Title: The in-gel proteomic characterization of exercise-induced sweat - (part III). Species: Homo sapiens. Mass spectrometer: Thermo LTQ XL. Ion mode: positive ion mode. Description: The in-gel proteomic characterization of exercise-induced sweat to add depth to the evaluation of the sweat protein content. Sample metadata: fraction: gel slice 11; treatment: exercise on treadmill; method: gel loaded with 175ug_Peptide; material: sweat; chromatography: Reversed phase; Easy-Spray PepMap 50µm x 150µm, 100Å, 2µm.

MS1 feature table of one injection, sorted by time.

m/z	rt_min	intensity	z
1112.983	45.63	2.2e6	1
1112.783	45.63	2.0e6	1
1113.184	45.63	1.7e6	1
878.437	45.63	1.3e6	1
1112.583	45.63	1.3e6	1
1113.384	45.63	1.1e6	-
779.369	45.63	9.0e5	1
779.953	45.63	5.1e5	2
991.522	45.63	4.8e5	1
1008.544	45.63	4.4e5	2
1110.838	45.63	4.1e5	-
1143.098	45.63	4.0e5	1
1110.587	45.63	3.8e5	2
1112.383	45.63	3.5e5	-
927.487	45.63	3.4e5	3
1142.847	45.63	3.4e5	2
551.257	45.63	2.8e5	1
1143.600	45.63	2.4e5	-
1045.565	45.63	2.4e5	1
1120.564	45.63	2.1e5	1
836.496	45.63	2.1e5	2
927.320	45.63	2.1e5	3
1201.691	45.63	2.1e5	1
714.433	45.63	2.0e5	2
932.480	45.63	2.0e5	1
758.416	45.63	1.7e5	1
664.342	45.63	1.6e5	1
1138.594	45.63	1.6e5	1
1110.337	45.63	1.5e5	1
437.215	45.63	1.5e5	1
1177.586	45.63	1.5e5	1
1314.775	45.63	1.3e5	1
1068.323	45.63	1.2e5	-
1110.181	45.63	1.2e5	1
560.785	45.63	1.2e5	2
1110.898	45.63	1.2e5	-
951.532	45.63	1.2e5	1
850.443	45.63	1.2e5	1
666.285	45.63	1.1e5	1
1035.560	45.63	1.1e5	2
1138.843	45.63	1.1e5	1
1035.811	45.63	1.1e5	2
1068.072	45.63	1.1e5	-
924.650	45.63	1.1e5	2
924.484	45.63	1.1e5	1
496.264	45.63	1.0e5	2
1142.597	45.63	9.9e4	-
1391.228	45.63	9.9e4	-
409.220	45.63	9.8e4	-
1109.979	45.63	9.6e4	-
1143.912	45.63	9.3e4	3
1171.619	45.63	9.2e4	-
845.448	45.63	9.2e4	1
894.511	45.63	9.1e4	-
1171.871	45.63	8.7e4	-
590.326	45.63	8.6e4	1
927.153	45.63	7.9e4	-
1096.333	45.63	7.9e4	-
1106.333	45.63	7.9e4	-
1110.379	45.63	7.8e4	-
1107.378	45.63	7.7e4	-
657.891	45.63	7.3e4	2
710.839	45.63	7.2e4	2
458.188	45.63	7.1e4	-
1427.859	45.63	7.0e4	1
1107.083	45.63	6.9e4	2
1109.580	45.63	6.7e4	-
1220.284	45.63	6.7e4	1
1111.233	45.63	6.4e4	-
1291.630	45.63	6.1e4	1
1220.616	45.63	6.1e4	-
765.353	45.63	5.9e4	-
930.654	45.63	5.7e4	-
489.278	45.63	5.6e4	-
1147.597	45.63	5.6e4	-
523.262	45.63	5.6e4	-
589.296	45.63	5.4e4	2
1137.678	45.63	4.9e4	-
1390.225	45.63	4.9e4	-
390.188	45.63	4.8e4	2
439.722	45.63	4.7e4	2
430.157	45.63	4.7e4	-
1117.183	45.63	4.5e4	-
1092.575	45.63	4.2e4	-
636.347	45.63	4.1e4	-
1110.231	45.63	4.1e4	-
376.194	45.63	4.1e4	-
526.335	45.63	4.1e4	-
1138.244	45.63	3.8e4	1
1420.672	45.63	3.7e4	1
1107.176	45.63	3.7e4	-
1296.307	45.63	3.7e4	3
858.687	45.63	3.7e4	-
1201.144	45.63	3.3e4	-
412.147	45.63	3.2e4	-
858.436	45.63	3.2e4	2
646.318	45.63	3.2e4	2
1395.976	45.63	3.1e4	-
1138.342	45.63	3.1e4	-
1106.083	45.63	3.0e4	-
